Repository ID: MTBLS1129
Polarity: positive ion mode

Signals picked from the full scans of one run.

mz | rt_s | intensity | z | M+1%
130.050 | 41 | 4.1e4 | - | -
202.180 | 45 | 5.6e4 | 1 | 12
113.034 | 50 | 3.8e4 | - | -
152.056 | 50 | 3.2e4 | - | -
329.031 | 50 | 9.9e4 | 1 | 11
267.059 | 51 | 2.3e5 | 1 | 8
123.044 | 51 | 1.8e5 | 1 | 6
95.049 | 51 | 4.3e4 | 1 | 6
136.076 | 52 | 4.5e5 | 1 | 6
165.054 | 52 | 3.2e5 | 1 | 8
182.081 | 52 | 2.5e5 | 1 | 8
119.049 | 52 | 1.5e5 | 1 | 7
147.044 | 52 | 1.3e5 | 1 | 7
91.054 | 52 | 4.6e4 | 1 | 8
266.033 | 52 | 3.8e4 | - | -
189.007 | 55 | 3.2e4 | - | -
132.102 | 60 | 9.5e4 | 1 | 6
216.053 | 60 | 7.4e4 | 1 | 7
216.056 | 60 | 7.3e4 | - | -
86.096 | 60 | 4.8e4 | 1 | 6
214.918 | 61 | 1.1e6 | - | -
84.959 | 61 | 1.0e6 | - | -
186.922 | 61 | 2.1e5 | - | -
232.928 | 61 | 1.0e5 | - | -
298.043 | 61 | 1.0e5 | 1 | 11
316.054 | 61 | 3.9e4 | - | -
241.979 | 61 | 3.8e4 | - | -
152.058 | 88 | 1.1e5 | - | -
137.047 | 89 | 4.6e5 | 1 | 4
291.070 | 89 | 2.9e5 | 1 | 9
559.150 | 89 | 9.8e4 | 1 | 19
307.044 | 89 | 9.0e4 | 1 | 10
214.918 | 91 | 1.0e6 | - | -
84.959 | 91 | 9.5e5 | 1 | 1
186.923 | 91 | 2.1e5 | - | -
238.884 | 91 | 1.0e5 | - | -
298.043 | 91 | 1.0e5 | 1 | 12
232.928 | 91 | 9.7e4 | - | -
316.054 | 91 | 3.5e4 | - | -
241.979 | 91 | 3.4e4 | - | -
214.090 | 92 | 6.8e4 | - | -
173.078 | 100 | 7.0e4 | 1 | 6
143.998 | 104 | 1.3e5 | - | -
188.066 | 106 | 6.1e4 | 1 | 7
125.987 | 110 | 1.3e5 | - | -
120.082 | 114 | 2.7e6 | 1 | 12
103.055 | 114 | 6.6e5 | 1 | 6
166.086 | 114 | 5.5e5 | 1 | 8
95.049 | 114 | 7.2e4 | 1 | 6
118.066 | 114 | 6.9e4 | - | -
250.038 | 114 | 6.7e4 | 1 | 11
120.336 | 114 | 5.6e4 | - | -
369.113 | 114 | 4.9e4 | 1 | 16
149.060 | 114 | 4.0e4 | 1 | 9
102.046 | 114 | 3.2e4 | - | -
152.057 | 115 | 5.0e4 | - | -
589.138 | 116 | 3.4e4 | - | -
306.051 | 116 | 3.2e4 | 2 | 21
320.096 | 116 | 1.4e5 | 1 | 11
364.707 | 117 | 3.3e4 | 2 | 36
488.235 | 118 | 4.9e4 | 1 | 21
342.165 | 118 | 3.3e4 | - | -
574.127 | 118 | 4.4e4 | 1 | 18
364.874 | 120 | 4.8e4 | 3 | 59
214.918 | 121 | 1.1e6 | 1 | 4
84.959 | 121 | 9.8e5 | - | -
186.923 | 121 | 2.2e5 | - | -
344.877 | 121 | 2.0e5 | - | -
232.929 | 121 | 1.1e5 | - | -
298.043 | 121 | 8.8e4 | 1 | 11
279.095 | 121 | 6.4e4 | - | -
241.979 | 121 | 3.9e4 | - | -
316.052 | 121 | 3.3e4 | - | -
427.226 | 122 | 1.4e5 | 2 | 37
348.103 | 122 | 3.4e4 | - | -
407.690 | 122 | 7.2e4 | 2 | 32
187.099 | 123 | 7.9e4 | 2 | 19
390.212 | 123 | 4.5e4 | 1 | 19
427.141 | 125 | 1.3e5 | 1 | 17
172.073 | 126 | 2.6e5 | 1 | 5
128.046 | 126 | 5.7e4 | - | -
481.247 | 127 | 6.1e4 | 2 | 45
217.107 | 127 | 6.2e5 | 1 | 6
230.141 | 128 | 7.2e4 | - | -
384.116 | 128 | 1.8e5 | 1 | 13
347.851 | 129 | 1.5e5 | 3 | 49
521.270 | 129 | 9.3e4 | 2 | 49
247.128 | 129 | 5.2e4 | - | -
344.685 | 129 | 4.2e4 | 2 | 30
407.215 | 129 | 4.1e4 | 2 | 40
360.500 | 129 | 3.6e4 | 3 | 52
334.162 | 133 | 1.2e5 | 1 | 13
232.154 | 133 | 6.2e4 | 1 | 10
446.260 | 133 | 4.3e4 | 1 | 21
316.143 | 133 | 3.3e4 | 2 | 25
297.169 | 133 | 3.0e5 | 2 | 29
417.247 | 133 | 6.5e4 | 1 | 17
593.329 | 133 | 4.4e4 | 1 | 27
365.213 | 134 | 4.8e5 | 2 | 30
517.261 | 134 | 7.1e4 | 1 | 19
384.188 | 134 | 4.2e4 | 2 | 39
729.411 | 134 | 3.3e4 | 1 | 34
384.183 | 134 | 4.0e4 | 2 | 41
302.195 | 134 | 3.7e4 | - | -
606.312 | 135 | 5.1e4 | 2 | 62
546.788 | 135 | 3.1e4 | 2 | 54
606.317 | 135 | 3.9e4 | 2 | 80
391.231 | 135 | 9.3e4 | 3 | 56
261.130 | 138 | 1.3e5 | 1 | 10
188.071 | 140 | 2.4e6 | 1 | 12
144.081 | 140 | 2.7e5 | 1 | 7
118.066 | 140 | 2.4e5 | 1 | 6
170.060 | 140 | 1.0e5 | 1 | 10
205.097 | 140 | 9.1e4 | 1 | 10
159.092 | 140 | 5.7e4 | - | -
143.073 | 140 | 5.6e4 | - | -
188.318 | 140 | 5.3e4 | - | -
117.058 | 140 | 5.1e4 | - | -
132.081 | 140 | 4.9e4 | 1 | 9
115.055 | 140 | 4.6e4 | 1 | 12
485.359 | 140 | 3.7e4 | 1 | 26
227.078 | 140 | 3.3e4 | 1 | 11
146.060 | 140 | 4.2e5 | 1 | 8
143.998 | 142 | 5.9e4 | - | -
449.692 | 144 | 7.0e4 | 2 | 37
437.261 | 144 | 4.5e4 | 2 | 40
261.143 | 145 | 5.6e4 | 1 | 11
442.561 | 145 | 9.6e4 | 3 | 66
457.222 | 145 | 8.1e4 | 2 | 40
485.210 | 146 | 3.5e4 | 2 | 46
305.158 | 146 | 8.1e4 | 1 | 9
686.317 | 147 | 6.6e4 | 1 | 33
155.154 | 147 | 3.9e4 | 1 | 10
362.636 | 147 | 3.2e4 | 2 | 35
434.877 | 148 | 6.4e4 | 3 | 60
651.808 | 148 | 4.6e4 | 2 | 54
458.552 | 149 | 4.0e4 | 3 | 73
477.561 | 149 | 4.4e4 | 3 | 70
465.235 | 150 | 6.1e4 | 1 | 20
214.918 | 151 | 1.0e6 | - | -
84.959 | 151 | 9.1e5 | - | -
344.877 | 151 | 1.8e5 | - | -
232.929 | 151 | 1.0e5 | - | -
298.042 | 151 | 5.9e4 | - | -
279.095 | 151 | 5.7e4 | - | -
510.585 | 152 | 2.7e6 | 3 | 81
765.373 | 152 | 4.2e5 | 2 | 80
523.234 | 152 | 2.3e5 | 3 | 83
392.677 | 152 | 1.9e5 | 2 | 34
392.929 | 152 | 1.5e5 | 1 | 3
517.911 | 152 | 5.5e4 | 3 | 91
535.882 | 152 | 4.5e4 | 3 | 75
776.359 | 152 | 3.7e4 | 2 | 83
402.165 | 152 | 3.3e4 | 2 | 37
784.344 | 152 | 5.6e4 | 2 | 75
396.873 | 152 | 2.8e5 | 3 | 56
594.803 | 152 | 7.5e4 | 2 | 58
460.928 | 153 | 4.3e4 | 3 | 67
349.183 | 153 | 5.9e4 | - | -
481.223 | 154 | 7.4e4 | 2 | 44
519.250 | 154 | 6.2e4 | 2 | 46
547.760 | 154 | 1.7e5 | 2 | 58
378.158 | 154 | 5.5e4 | 3 | 50
491.754 | 155 | 1.3e5 | 2 | 46
372.218 | 155 | 4.6e4 | 2 | 36
583.279 | 155 | 5.8e4 | 2 | 55
456.233 | 156 | 1.3e5 | 2 | 40
456.732 | 156 | 4.7e4 | 1 | 7
709.937 | 156 | 4.2e4 | - | -
710.078 | 156 | 4.2e4 | - | -
710.220 | 156 | 3.2e4 | - | -
709.795 | 156 | 3.1e4 | - | -
316.212 | 157 | 1.7e5 | 1 | 14
652.805 | 157 | 7.8e4 | 2 | 59
350.112 | 159 | 3.4e4 | 2 | 30
393.208 | 160 | 4.2e4 | 1 | 15
687.319 | 161 | 1.6e5 | 2 | 67
471.197 | 161 | 3.4e4 | 3 | 74
543.616 | 161 | 1.4e5 | 3 | 84
617.361 | 161 | 1.0e5 | 1 | 23
419.248 | 161 | 6.4e4 | 1 | 14
335.619 | 162 | 4.4e4 | 2 | 30
541.286 | 162 | 2.8e5 | 2 | 51
373.844 | 162 | 3.4e4 | 3 | 52
622.800 | 164 | 5.2e4 | 2 | 64
447.568 | 165 | 4.1e4 | - | -
432.279 | 165 | 3.9e4 | 1 | 18
437.235 | 165 | 3.8e4 | - | -
397.228 | 167 | 3.4e4 | 2 | 43
501.284 | 168 | 2.4e5 | 2 | 46
347.175 | 168 | 4.3e4 | 3 | 51
520.259 | 168 | 3.3e4 | 2 | 55
314.069 | 168 | 8.3e4 | 1 | 13
530.755 | 168 | 7.5e4 | 2 | 60
703.360 | 169 | 1.3e5 | 1 | 27
371.161 | 169 | 1.2e5 | 2 | 32
774.395 | 169 | 1.0e5 | 1 | 33
406.678 | 169 | 8.7e4 | 2 | 42
476.305 | 170 | 3.1e4 | 1 | 21
506.235 | 171 | 1.4e5 | 2 | 45
350.474 | 171 | 4.8e4 | 3 | 49
541.752 | 172 | 7.6e4 | 2 | 51
393.204 | 172 | 2.1e6 | 2 | 35
393.456 | 172 | 1.9e6 | 1 | 0
523.937 | 172 | 1.1e6 | 3 | 89
785.393 | 172 | 1.9e5 | 2 | 86
393.955 | 172 | 1.8e5 | - | -
402.690 | 172 | 1.3e5 | 2 | 42
474.908 | 172 | 1.2e5 | 3 | 81
402.940 | 172 | 1.1e5 | - | -
536.584 | 172 | 1.0e5 | 3 | 87
804.366 | 172 | 3.5e4 | 2 | 86
520.804 | 173 | 2.3e5 | 2 | 52
474.913 | 173 | 9.5e4 | 3 | 101
873.464 | 176 | 1.6e5 | 1 | 36
456.213 | 176 | 1.0e5 | 2 | 40
437.239 | 176 | 9.4e4 | 2 | 40
304.479 | 176 | 5.7e4 | 3 | 39
407.145 | 176 | 4.6e4 | 2 | 38
775.327 | 176 | 3.7e4 | 1 | 32
610.846 | 177 | 3.2e4 | 2 | 67
448.214 | 177 | 3.5e5 | 3 | 70
671.813 | 177 | 9.8e4 | 2 | 67
599.852 | 177 | 4.4e4 | 2 | 58
400.243 | 177 | 4.2e4 | 3 | 68
460.861 | 177 | 4.0e4 | 3 | 70
672.312 | 177 | 5.9e4 | 2 | 43
459.482 | 179 | 2.6e5 | 1 | 2
459.982 | 179 | 4.7e4 | - | -
459.231 | 179 | 2.5e5 | 2 | 52
611.968 | 179 | 9.5e4 | 3 | 110
436.756 | 180 | 1.1e5 | 1 | 13
437.253 | 180 | 7.0e4 | - | -
214.918 | 181 | 1.0e6 | 1 | 4
84.959 | 181 | 8.6e5 | - | -
344.878 | 181 | 1.9e5 | - | -
232.929 | 181 | 1.0e5 | - | -
279.095 | 181 | 5.5e4 | - | -
298.044 | 181 | 5.3e4 | - | -
541.288 | 181 | 8.4e4 | 2 | 50
874.396 | 182 | 8.4e4 | 1 | 34
553.951 | 182 | 3.3e4 | 3 | 85
520.268 | 183 | 4.6e4 | 3 | 84
397.227 | 184 | 6.5e4 | 2 | 40
258.215 | 184 | 9.4e4 | 2 | 33
515.420 | 184 | 6.7e4 | 1 | 30
540.043 | 184 | 3.5e4 | - | -
481.236 | 185 | 7.8e5 | 3 | 79
721.350 | 185 | 2.4e5 | 2 | 81
505.767 | 185 | 1.1e5 | 2 | 51
493.883 | 185 | 9.0e4 | 3 | 84
370.665 | 185 | 7.5e4 | 2 | 34
662.807 | 185 | 6.7e4 | 2 | 68
370.917 | 185 | 6.4e4 | - | -
475.560 | 185 | 4.4e4 | 3 | 68
740.321 | 185 | 4.1e4 | 2 | 84
481.459 | 185 | 3.8e4 | 3 | 56
590.823 | 186 | 1.8e5 | 2 | 57
651.322 | 187 | 4.9e4 | 3 | 97
470.761 | 187 | 1.4e6 | 2 | 52
326.826 | 187 | 1.1e5 | 3 | 51
489.733 | 187 | 9.5e4 | 2 | 52
940.512 | 187 | 9.2e4 | 1 | 47
470.983 | 187 | 6.9e4 | 2 | 29
680.362 | 187 | 6.6e4 | 1 | 31
361.709 | 188 | 3.8e4 | 2 | 38
182.191 | 190 | 3.9e5 | 1 | 10
619.345 | 193 | 5.5e4 | 1 | 28
431.708 | 194 | 4.4e4 | 2 | 48
641.809 | 197 | 5.7e4 | 2 | 57
677.328 | 198 | 4.0e4 | 2 | 66
234.150 | 198 | 6.0e4 | 1 | 14
299.111 | 198 | 4.9e4 | 1 | 11
406.654 | 198 | 1.6e5 | 2 | 33
774.349 | 198 | 4.9e4 | - | -
425.625 | 198 | 3.7e4 | 2 | 37
248.165 | 199 | 1.2e5 | - | -
536.281 | 201 | 4.5e4 | 2 | 59
490.277 | 201 | 2.9e5 | 2 | 46
509.250 | 201 | 4.4e4 | 2 | 46
339.838 | 201 | 3.7e4 | 3 | 49
388.193 | 205 | 3.1e4 | 2 | 49
525.798 | 206 | 4.6e4 | 2 | 55
214.918 | 211 | 9.4e5 | - | -
84.959 | 211 | 8.7e5 | - | -
186.923 | 211 | 1.9e5 | - | -
344.877 | 211 | 1.7e5 | - | -
232.928 | 211 | 9.0e4 | - | -
279.095 | 211 | 4.6e4 | - | -
298.043 | 211 | 4.5e4 | - | -
218.212 | 213 | 1.2e5 | 1 | 12
171.150 | 213 | 9.0e4 | 1 | 9
712.051 | 213 | 4.4e4 | 3 | 110
233.077 | 217 | 7.9e4 | 1 | 11
646.576 | 218 | 1.4e5 | 1 | 5
646.327 | 218 | 8.7e4 | 2 | 120
647.076 | 218 | 5.4e4 | - | -
861.429 | 218 | 3.3e4 | 3 | 146
595.348 | 224 | 3.3e4 | 1 | 32
214.918 | 241 | 1.0e6 | - | -
84.959 | 241 | 8.7e5 | - | -
344.877 | 241 | 1.8e5 | - | -
232.929 | 241 | 9.3e4 | - | -
279.094 | 241 | 5.6e4 | 1 | 14
298.044 | 241 | 4.3e4 | - | -
560.262 | 244 | 3.6e4 | 1 | 24
462.267 | 245 | 1.9e5 | 1 | 21
554.246 | 245 | 1.7e5 | 1 | 21
480.277 | 245 | 4.5e4 | 1 | 27
538.275 | 245 | 4.1e4 | 1 | 27
471.182 | 253 | 3.2e4 | 1 | 17
246.241 | 256 | 1.4e5 | 1 | 13
187.127 | 256 | 3.7e5 | 1 | 8
435.167 | 256 | 1.9e5 | 1 | 17
479.143 | 257 | 3.7e4 | 1 | 19
261.110 | 259 | 3.9e4 | - | -
935.316 | 259 | 7.7e4 | 1 | 45
199.183 | 261 | 4.5e4 | 1 | 12
412.285 | 263 | 2.2e6 | 1 | 21
430.293 | 263 | 1.6e6 | 1 | 20
488.298 | 263 | 6.3e5 | 1 | 23
252.636 | 263 | 5.8e5 | 2 | 20
504.263 | 263 | 5.4e5 | 1 | 19
485.292 | 263 | 1.7e5 | 2 | 55
337.252 | 263 | 1.2e5 | 1 | 22
448.305 | 263 | 1.1e5 | 1 | 21
412.493 | 263 | 9.4e4 | 1 | 26
430.506 | 263 | 7.1e4 | 1 | 16
510.280 | 263 | 5.2e4 | 1 | 25
243.631 | 263 | 5.0e4 | 2 | 29
412.651 | 263 | 3.4e4 | 1 | 27
261.110 | 264 | 6.4e4 | 1 | 11
538.248 | 269 | 9.2e4 | 1 | 24
464.284 | 269 | 1.6e5 | 1 | 22
214.918 | 271 | 1.0e6 | 1 | 0
84.959 | 271 | 8.8e5 | - | -
186.923 | 271 | 2.0e5 | - | -
344.877 | 271 | 1.9e5 | - | -
232.928 | 271 | 9.4e4 | - | -
279.094 | 271 | 5.5e4 | 1 | 3
298.042 | 271 | 4.1e4 | - | -
613.300 | 275 | 7.2e4 | 1 | 31
464.284 | 275 | 2.1e5 | 1 | 23
538.251 | 275 | 1.5e5 | 1 | 22
414.299 | 275 | 4.3e4 | 1 | 24
522.281 | 275 | 3.1e4 | 1 | 27
158.154 | 279 | 1.1e5 | 1 | 8
599.285 | 279 | 3.2e4 | 1 | 35
448.305 | 280 | 8.7e4 | 1 | 23
225.195 | 283 | 7.1e4 | 1 | 13
583.253 | 284 | 8.6e4 | 1 | 31
142.977 | 288 | 3.4e4 | - | -
224.124 | 290 | 3.3e4 | - | -
244.638 | 290 | 3.3e4 | 2 | 28
355.263 | 290 | 3.5e5 | 1 | 20
373.273 | 290 | 1.0e5 | 1 | 20
309.132 | 291 | 5.1e4 | 1 | 13
97.991 | 292 | 4.3e4 | - | -
274.276 | 294 | 4.1e5 | 1 | 14
244.638 | 294 | 1.0e5 | 2 | 22
414.669 | 294 | 3.3e4 | 1 | 25
414.299 | 294 | 2.0e6 | 1 | 23
472.302 | 294 | 2.4e5 | 1 | 21
488.268 | 294 | 2.4e5 | 1 | 19
432.312 | 294 | 1.4e5 | 1 | 21
414.507 | 294 | 1.0e5 | 1 | 21
265.153 | 294 | 4.3e4 | 2 | 32
339.267 | 294 | 4.0e4 | 1 | 23
253.642 | 294 | 3.4e4 | 2 | 32
290.269 | 297 | 9.0e4 | 1 | 15
235.633 | 300 | 6.6e4 | 2 | 26
214.918 | 301 | 9.6e5 | - | -
84.959 | 301 | 8.2e5 | - | -
344.877 | 301 | 1.7e5 | - | -
232.928 | 301 | 9.3e4 | - | -
279.094 | 301 | 5.1e4 | 1 | 21
414.302 | 301 | 3.1e6 | 1 | 25
472.303 | 301 | 5.4e5 | 1 | 21
488.270 | 301 | 4.2e5 | 1 | 20
432.312 | 301 | 3.9e5 | 1 | 21
244.638 | 301 | 2.2e5 | 2 | 22
414.507 | 301 | 1.7e5 | 1 | 27
469.298 | 301 | 1.5e5 | 2 | 54
265.153 | 301 | 8.8e4 | 2 | 28
339.268 | 301 | 6.6e4 | - | -
256.145 | 301 | 6.5e4 | 2 | 29
414.669 | 301 | 5.9e4 | 1 | 43
253.642 | 301 | 5.6e4 | 2 | 23
937.578 | 301 | 4.4e4 | 1 | 56
414.773 | 301 | 4.0e4 | - | -
242.285 | 306 | 1.9e5 | 1 | 14
491.228 | 306 | 1.3e5 | 1 | 21
215.158 | 306 | 1.2e5 | 1 | 11
535.205 | 306 | 4.2e4 | 1 | 21
373.273 | 311 | 1.0e5 | 1 | 20
355.263 | 311 | 7.1e4 | 1 | 29
235.633 | 311 | 5.9e4 | 2 | 28
125.987 | 315 | 1.7e5 | 1 | 3
174.128 | 319 | 3.8e4 | 1 | 13
387.322 | 320 | 5.0e4 | 1 | 19
